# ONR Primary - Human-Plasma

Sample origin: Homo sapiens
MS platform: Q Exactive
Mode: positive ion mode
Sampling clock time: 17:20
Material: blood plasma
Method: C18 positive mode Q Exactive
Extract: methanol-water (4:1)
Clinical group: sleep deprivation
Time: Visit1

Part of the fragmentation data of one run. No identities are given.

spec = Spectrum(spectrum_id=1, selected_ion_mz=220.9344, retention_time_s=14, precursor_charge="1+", msms={
    62.9820: 58,
    80.9479: 25,
    82.9449: 28,
    86.9930: 12,
    87.9770: 90,
    90.9765: 1000,
    159.0503: 157,
    160.0544: 151,
    177.0607: 373,
    178.0644: 126,
    203.0381: 63,
    203.0545: 22
})

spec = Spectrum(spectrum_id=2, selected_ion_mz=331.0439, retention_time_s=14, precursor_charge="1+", msms={
    56.9652: 248,
    72.9598: 40,
    80.9479: 1000,
    82.9449: 724,
    96.9214: 236,
    98.9188: 61,
    125.1072: 42,
    134.0190: 45,
    164.0230: 57,
    191.0398: 125,
    199.0746: 111,
    211.9958: 36,
    217.0851: 42,
    219.0824: 62,
    225.0544: 339,
    243.0649: 416,
    261.0745: 63,
    269.0438: 219,
    271.0273: 43,
    287.0548: 572,
    305.0657: 168,
    331.0464: 271
})

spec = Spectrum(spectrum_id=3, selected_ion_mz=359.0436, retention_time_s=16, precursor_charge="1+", msms={
    62.9820: 94,
    96.9219: 21,
    132.0029: 97,
    134.0186: 46,
    138.0523: 45,
    146.0185: 43,
    160.0343: 29,
    189.0608: 27,
    199.9903: 193,
    204.0242: 142,
    226.0059: 32,
    243.0326: 20,
    255.0323: 79,
    257.0478: 85,
    269.0479: 568,
    270.0516: 21,
    271.0623: 21,
    287.0583: 169,
    301.0375: 137,
    313.0378: 23,
    315.0527: 45,
    359.0434: 1000
})

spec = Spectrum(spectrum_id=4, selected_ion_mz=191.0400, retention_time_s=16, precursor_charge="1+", msms={
    62.9820: 54,
    80.9479: 10,
    173.0295: 231,
    174.0139: 6,
    191.0399: 1000
})

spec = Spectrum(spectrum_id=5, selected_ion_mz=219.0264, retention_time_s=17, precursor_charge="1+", msms={
    60.0812: 17,
    62.9821: 59,
    80.9479: 62,
    82.9449: 1000,
    85.0283: 213,
    87.9769: 16,
    90.9766: 266,
    98.9188: 17,
    98.9751: 110,
    116.9855: 101,
    130.0496: 23,
    134.9965: 71,
    158.9963: 19,
    159.0504: 259,
    162.0499: 19,
    172.9522: 64,
    176.9409: 21,
    177.0069: 14,
    177.0607: 179,
    190.9626: 41,
    195.0201: 39,
    204.0262: 15
})

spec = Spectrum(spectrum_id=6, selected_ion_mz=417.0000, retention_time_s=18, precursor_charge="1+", msms={
    62.9819: 59,
    80.9480: 112,
    82.9451: 23,
    96.9216: 29,
    112.8952: 17,
    114.8924: 21,
    132.0025: 18,
    180.9043: 49,
    191.0401: 27,
    199.9902: 260,
    204.0240: 24,
    255.0312: 101,
    269.0488: 59,
    300.9396: 31,
    301.7157: 14,
    323.0203: 58,
    323.6914: 13,
    337.0354: 66,
    353.0357: 16,
    359.0426: 94,
    381.0252: 1000,
    382.0277: 56
})

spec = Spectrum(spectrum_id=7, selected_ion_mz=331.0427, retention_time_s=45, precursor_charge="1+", msms={
    56.9651: 517,
    72.9597: 48,
    125.1076: 47,
    128.0014: 49,
    130.0172: 47,
    142.0172: 47,
    144.0330: 55,
    164.0232: 162,
    172.0273: 61,
    199.0750: 218,
    201.0535: 44,
    217.0848: 65,
    225.0541: 708,
    231.0644: 74,
    243.0649: 758,
    244.0680: 46,
    251.0332: 70,
    261.0746: 85,
    269.0440: 401,
    287.0542: 1000,
    305.0654: 355,
    331.0461: 587
})

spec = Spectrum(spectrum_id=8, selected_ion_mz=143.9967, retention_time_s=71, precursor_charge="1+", msms={
    56.9651: 14,
    71.9518: 14,
    78.9971: 16,
    84.9596: 1000,
    97.0075: 163,
    98.0969: 12,
    102.0126: 33,
    102.9480: 13,
    102.9702: 256,
    120.0234: 473,
    120.9803: 126,
    121.0269: 13,
    122.0190: 418,
    143.9971: 15
})

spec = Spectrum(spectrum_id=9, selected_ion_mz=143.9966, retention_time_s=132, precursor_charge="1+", msms={
    56.9651: 37,
    60.9579: 19,
    60.9868: 13,
    78.9971: 44,
    84.9597: 1000,
    97.0075: 253,
    98.0964: 12,
    102.0127: 42,
    102.9701: 229,
    120.0234: 697,
    120.9805: 121,
    121.0268: 14,
    122.0190: 621
})

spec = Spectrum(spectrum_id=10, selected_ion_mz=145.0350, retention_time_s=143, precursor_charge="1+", msms={
    78.9970: 11,
    84.9596: 151,
    97.0075: 107,
    102.9698: 41,
    104.0083: 22,
    120.9807: 21,
    121.9658: 24,
    122.0190: 1000,
    145.0350: 13
})

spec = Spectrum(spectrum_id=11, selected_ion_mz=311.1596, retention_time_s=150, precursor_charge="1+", msms={
    59.0495: 108,
    69.0450: 1000,
    89.0597: 92,
    117.0543: 390,
    311.1589: 522
})

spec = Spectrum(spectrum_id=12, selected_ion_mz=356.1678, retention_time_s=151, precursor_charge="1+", msms={
    221.2586: 35,
    247.9356: 36,
    356.1700: 1000
})

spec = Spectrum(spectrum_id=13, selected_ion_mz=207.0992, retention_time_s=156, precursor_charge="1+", msms={
    60.0040: 32,
    84.9596: 1000,
    102.9701: 197,
    120.9804: 47,
    122.1215: 36,
    125.9861: 68,
    143.9965: 338,
    161.0115: 47,
    207.0982: 499
})

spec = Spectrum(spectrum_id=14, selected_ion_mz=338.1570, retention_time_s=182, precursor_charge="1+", msms={
    51.6217: 23,
    55.4188: 27,
    57.1708: 29,
    90.5263: 29,
    93.5673: 33,
    199.8127: 33,
    304.6613: 40,
    338.1573: 1000
})

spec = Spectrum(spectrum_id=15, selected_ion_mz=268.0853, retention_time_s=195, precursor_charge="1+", msms={
    211.7870: 65,
    227.0592: 421,
    245.0694: 1000,
    263.0810: 480
})

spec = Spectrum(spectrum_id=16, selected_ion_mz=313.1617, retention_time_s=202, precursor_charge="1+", msms={
    52.9077: 52,
    192.9100: 100,
    248.9003: 182,
    273.1398: 64,
    313.1613: 1000
})

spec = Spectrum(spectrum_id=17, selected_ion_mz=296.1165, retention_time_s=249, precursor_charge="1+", msms={
    61.8994: 52,
    84.9595: 139,
    138.9121: 69,
    158.9276: 85,
    176.9380: 249,
    204.9332: 100,
    214.9175: 228,
    222.9438: 122,
    232.9279: 1000,
    250.9388: 621,
    273.1011: 328,
    291.1115: 286
})

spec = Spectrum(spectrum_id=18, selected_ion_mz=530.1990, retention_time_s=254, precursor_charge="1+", msms={
    50.0575: 45,
    172.9426: 408,
    186.0308: 60,
    190.9527: 309,
    195.9581: 157,
    211.8519: 72,
    213.9689: 360,
    425.1281: 451,
    443.1400: 1000
})

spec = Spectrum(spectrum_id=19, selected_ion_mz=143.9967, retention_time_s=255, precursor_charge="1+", msms={
    56.9651: 75,
    60.9579: 99,
    60.9866: 17,
    62.8958: 14,
    62.9290: 19,
    78.9972: 29,
    79.0178: 423,
    81.0975: 15,
    84.9597: 885,
    88.0232: 281,
    97.0074: 249,
    102.9700: 227,
    120.0233: 540,
    120.9806: 101,
    121.9659: 96,
    122.0190: 1000,
    134.0125: 24
})

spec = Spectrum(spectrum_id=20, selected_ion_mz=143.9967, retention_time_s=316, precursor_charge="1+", msms={
    56.9651: 158,
    60.9579: 104,
    62.9293: 126,
    70.0128: 174,
    78.9971: 16,
    79.0179: 1000,
    81.0143: 18,
    84.9597: 483,
    88.0231: 738,
    91.0269: 11,
    97.0076: 106,
    97.0283: 27,
    98.0960: 13,
    102.0130: 14,
    102.9699: 102,
    103.9556: 94,
    120.0233: 163,
    120.9648: 57,
    120.9806: 81,
    121.9660: 760,
    122.0190: 499
})

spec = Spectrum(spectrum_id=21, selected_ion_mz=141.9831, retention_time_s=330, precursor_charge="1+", msms={
    56.9652: 61,
    57.9261: 24,
    58.9611: 40,
    59.9305: 199,
    60.0444: 32,
    60.9579: 160,
    70.0127: 56,
    72.9372: 215,
    74.0963: 28,
    75.0999: 114,
    79.0179: 553,
    88.0231: 510,
    90.9476: 66,
    97.0076: 29,
    100.9565: 54,
    113.9635: 169,
    117.9755: 33,
    118.9437: 34,
    118.9671: 1000,
    119.9678: 34,
    120.0233: 207,
    131.9747: 39
})

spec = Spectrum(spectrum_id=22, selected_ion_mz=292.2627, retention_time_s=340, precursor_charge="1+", msms={
    64.9527: 30,
    86.0603: 39,
    132.0649: 172,
    160.0603: 373,
    292.2621: 1000
})

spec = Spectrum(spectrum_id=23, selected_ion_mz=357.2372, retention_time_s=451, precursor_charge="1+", msms={
    64.8949: 74,
    81.0697: 87,
    90.9769: 94,
    276.7454: 76,
    317.1786: 142,
    353.4319: 89,
    357.2373: 1000
})

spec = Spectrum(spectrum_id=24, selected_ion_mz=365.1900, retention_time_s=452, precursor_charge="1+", msms={
    56.9680: 16,
    67.0544: 23,
    70.9580: 24,
    72.9373: 43,
    81.0702: 35,
    91.0542: 19,
    179.0502: 25,
    279.1026: 114,
    281.1184: 274,
    283.1372: 29,
    297.1140: 95,
    299.1294: 236,
    301.1449: 1000,
    302.1473: 38,
    319.1556: 676,
    320.1594: 28,
    324.1625: 32,
    337.1660: 78,
    342.1716: 42,
    347.2944: 51
})

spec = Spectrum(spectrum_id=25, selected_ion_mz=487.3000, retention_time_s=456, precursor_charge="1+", msms={
    57.0703: 434,
    64.9886: 13,
    84.0158: 16,
    158.8183: 15,
    263.0462: 357,
    319.1092: 509,
    320.1138: 20,
    375.1716: 1000,
    376.1756: 107,
    431.2342: 167,
    451.3022: 278,
    452.3020: 19
})

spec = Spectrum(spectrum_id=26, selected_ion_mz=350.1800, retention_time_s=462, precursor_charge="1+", msms={
    50.0488: 39,
    62.9216: 50,
    72.9374: 74,
    155.1168: 58,
    205.8939: 55,
    305.1165: 64,
    307.1345: 528,
    309.1508: 903,
    325.1456: 113,
    327.1616: 1000,
    328.1657: 66
})

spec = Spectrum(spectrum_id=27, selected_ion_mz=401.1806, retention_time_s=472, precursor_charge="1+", msms={
    62.9819: 51,
    97.1000: 51,
    171.0892: 54,
    201.7621: 65,
    274.2361: 58,
    311.2932: 382,
    343.2219: 1000,
    344.2249: 107
})

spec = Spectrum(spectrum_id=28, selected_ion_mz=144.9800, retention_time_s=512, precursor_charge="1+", msms={
    62.9294: 194,
    103.9554: 103,
    120.9650: 28,
    121.9660: 1000,
    144.9821: 37
})

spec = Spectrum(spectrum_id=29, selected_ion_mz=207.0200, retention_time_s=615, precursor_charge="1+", msms={
    115.9639: 1000,
    116.9715: 67,
    133.9744: 424,
    138.9798: 18,
    156.9905: 69,
    165.9907: 24,
    184.0013: 117
})

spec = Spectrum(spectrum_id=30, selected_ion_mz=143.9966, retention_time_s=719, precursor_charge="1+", msms={
    56.9652: 158,
    60.9580: 91,
    61.9281: 45,
    62.9294: 122,
    70.0127: 125,
    79.0179: 1000,
    81.0142: 30,
    84.9597: 545,
    88.0231: 689,
    97.0076: 38,
    97.0281: 35,
    98.0963: 23,
    102.9701: 118,
    103.9553: 55,
    116.9717: 26,
    118.9674: 26,
    119.9675: 29,
    120.0234: 69,
    120.9648: 200,
    120.9802: 64,
    121.9660: 620,
    122.0190: 236
})

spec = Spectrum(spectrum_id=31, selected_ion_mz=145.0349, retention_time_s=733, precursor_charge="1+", msms={
    62.9293: 84,
    78.9971: 16,
    84.9596: 135,
    97.0074: 104,
    99.0438: 16,
    102.9701: 38,
    103.9553: 38,
    104.0084: 24,
    120.0235: 14,
    120.9807: 19,
    121.9659: 424,
    122.0190: 1000,
    123.0224: 15,
    145.0353: 17
})
